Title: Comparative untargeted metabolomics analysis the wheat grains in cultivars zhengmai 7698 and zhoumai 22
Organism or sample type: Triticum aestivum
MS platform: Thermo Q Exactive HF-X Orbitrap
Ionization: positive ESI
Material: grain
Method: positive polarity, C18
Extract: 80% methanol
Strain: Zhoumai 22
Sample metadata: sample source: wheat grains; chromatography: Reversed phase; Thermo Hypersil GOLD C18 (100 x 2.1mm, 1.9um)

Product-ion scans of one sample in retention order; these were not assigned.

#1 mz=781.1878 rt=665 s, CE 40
184.0734 100
86.0970 23
125.0000 18
185.0770 5
60.0815 3
71.0736 2
98.9846 2
146.9818 2
104.1076 2
300.9499 1

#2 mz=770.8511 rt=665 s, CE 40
184.0735 100
86.0970 22
125.0000 17
185.0770 8
60.0816 4
186.0781 2
98.9845 2
71.0736 2
87.0998 2
90.9767 2

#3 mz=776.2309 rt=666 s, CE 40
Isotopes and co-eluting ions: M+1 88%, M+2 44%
184.0735 100
86.0969 24
125.0000 17
185.0769 8
300.9706 6
186.0782 5
73.0475 5
124.9378 5
299.0625 5
91.0579 5

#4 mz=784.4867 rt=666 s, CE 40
184.0732 100
86.0969 24
124.9999 19
461.2037 11
124.9376 7
60.0815 4
185.0768 4
98.9846 2
71.0736 2
167.9798 2

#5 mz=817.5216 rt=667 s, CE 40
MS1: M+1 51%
184.0734 100
817.5165 90
86.0969 25
185.0768 23
124.9998 16
300.9577 12
186.0776 8
198.9743 6
87.1001 4
60.0812 4

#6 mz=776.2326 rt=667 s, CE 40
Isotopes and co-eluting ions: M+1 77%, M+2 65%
184.0734 100
86.0969 23
125.0000 19
73.0474 13
185.0769 11
355.0699 11
299.0620 10
91.0582 9
453.1961 8
219.2678 7

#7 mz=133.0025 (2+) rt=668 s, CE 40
119.0190 100
68.9828 74
86.9932 72
105.0034 55
101.0090 22
62.5384 21
62.5419 19
137.0291 12
129.0965 11
128.9570 9

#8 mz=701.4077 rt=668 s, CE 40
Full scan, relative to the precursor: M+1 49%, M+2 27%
701.4051 100
300.9549 22
319.1942 11
337.2059 6
184.0735 6
571.1031 3
57.0118 2

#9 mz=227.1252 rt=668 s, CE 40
90.9770 100
158.9642 19
227.1233 3
214.2478 2

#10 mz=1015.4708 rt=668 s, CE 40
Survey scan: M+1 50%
286.9902 100
879.4954 77
376.9603 23
308.9711 19
300.9446 18
164.9302 17
290.9605 11
301.0021 9
124.9377 9
461.2045 7

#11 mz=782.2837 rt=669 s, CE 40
184.0733 100
86.0969 20
125.0000 18
60.0815 4
185.0772 3
98.9846 2
146.9818 2
71.0737 2
104.1077 1

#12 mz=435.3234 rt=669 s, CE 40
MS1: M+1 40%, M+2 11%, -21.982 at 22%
435.3233 100
299.1949 4
95.0855 4
214.2511 3
81.0702 3
67.0549 2
300.9515 2
71.0861 2
90.9771 2
57.0706 2

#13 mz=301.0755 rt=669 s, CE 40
301.0778 100
245.0790 5
189.0164 3
284.9903 3
283.2833 2
227.0531 2
269.0625 2
270.9765 2
81.0703 2

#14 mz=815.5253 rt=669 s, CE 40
184.0735 100
86.0970 22
125.0000 18
185.0771 13
815.5141 11
60.0815 4
87.1003 3
71.0737 2
300.9687 2
98.9846 2

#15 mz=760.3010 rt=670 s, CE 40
184.0732 100
86.0969 20
124.9999 18
185.0768 8
60.0815 4
71.0735 2
98.9844 2
760.3062 2
87.1001 2
186.0774 2

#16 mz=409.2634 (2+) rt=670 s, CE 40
319.1944 100
409.2584 70
337.2048 67
90.9771 34
499.3272 17
213.3571 16
320.1978 16
81.0704 15
95.0860 13
272.9444 12

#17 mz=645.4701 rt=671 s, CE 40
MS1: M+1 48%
645.4650 100
300.9464 4
81.0699 4
95.0857 3
333.2010 3
67.0546 3
71.0859 2
57.0704 2
69.0703 2
247.8126 1

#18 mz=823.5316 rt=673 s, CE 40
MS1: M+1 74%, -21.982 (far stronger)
561.3005 100
521.3090 58
299.0713 54
259.0788 52
325.2109 34
184.0735 28
281.0608 22
104.9925 18
300.9790 12
137.0184 10

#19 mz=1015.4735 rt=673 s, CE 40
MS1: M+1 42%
286.9907 100
879.4935 86
300.9925 30
300.9347 27
376.9610 17
308.9726 15
164.9300 12
284.3405 11
593.7725 10
237.2460 10

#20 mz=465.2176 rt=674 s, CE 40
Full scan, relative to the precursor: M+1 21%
329.2426 100
90.9771 37
397.2301 18
330.2462 7
465.2232 5
300.9665 4
158.9635 3
81.0704 2
95.0857 2
67.0549 1

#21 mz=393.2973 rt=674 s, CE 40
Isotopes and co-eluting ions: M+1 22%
393.2970 100
300.9651 2
281.1722 1

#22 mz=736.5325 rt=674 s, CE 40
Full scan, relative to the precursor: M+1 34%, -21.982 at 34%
736.5319 100
184.0736 98
185.0771 26
86.0970 21
125.0001 19
186.0779 11
87.1002 5
60.0816 4
482.3079 3
236.1491 3

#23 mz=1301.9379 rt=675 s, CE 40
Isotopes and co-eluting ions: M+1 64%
685.4355 100
300.9523 65
639.4971 54
711.9940 23
300.9949 16
711.8518 13
640.5009 13
1301.9565 9
385.2851 8

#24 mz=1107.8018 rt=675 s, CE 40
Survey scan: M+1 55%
801.5472 100
823.5332 48
300.9698 43
1107.7853 40
521.3076 31
561.3008 18
300.9138 14
259.0800 13
802.5494 13
711.8896 12

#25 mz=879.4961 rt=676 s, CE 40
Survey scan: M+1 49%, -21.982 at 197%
286.9903 100
879.4961 34
124.9377 5
268.9796 5
461.2044 5
305.0015 3
142.9483 3
437.2035 2
287.9937 1
81.0704 1

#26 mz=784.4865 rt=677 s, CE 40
184.0734 100
461.2041 29
86.0970 21
125.0001 17
784.4750 16
124.9378 11
60.0816 4
185.0772 3
142.9481 3
98.9846 2

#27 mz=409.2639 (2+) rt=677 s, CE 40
319.1945 100
409.2610 72
337.2052 67
90.9772 48
272.9445 20
499.3281 20
320.1980 17
81.0705 14
226.9518 12
95.0860 12

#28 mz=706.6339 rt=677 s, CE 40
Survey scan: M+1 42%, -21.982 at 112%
706.6351 100
184.0736 27
639.4970 8
124.9999 6
86.0969 6
319.1948 5
300.9704 4
337.2054 4
478.3277 3
185.0768 2

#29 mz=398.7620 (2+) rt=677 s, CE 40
319.1947 100
478.3295 79
337.2053 75
86.0970 43
330.2460 34
479.3323 22
163.0161 18
320.1979 18
300.9521 16
125.0000 15

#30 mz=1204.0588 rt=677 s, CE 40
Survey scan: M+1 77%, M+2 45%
587.5482 100
214.2326 66
300.9456 11
588.5543 10
300.9868 6
753.6279 5
318.7996 5
546.5674 5
571.7676 5
519.9717 5
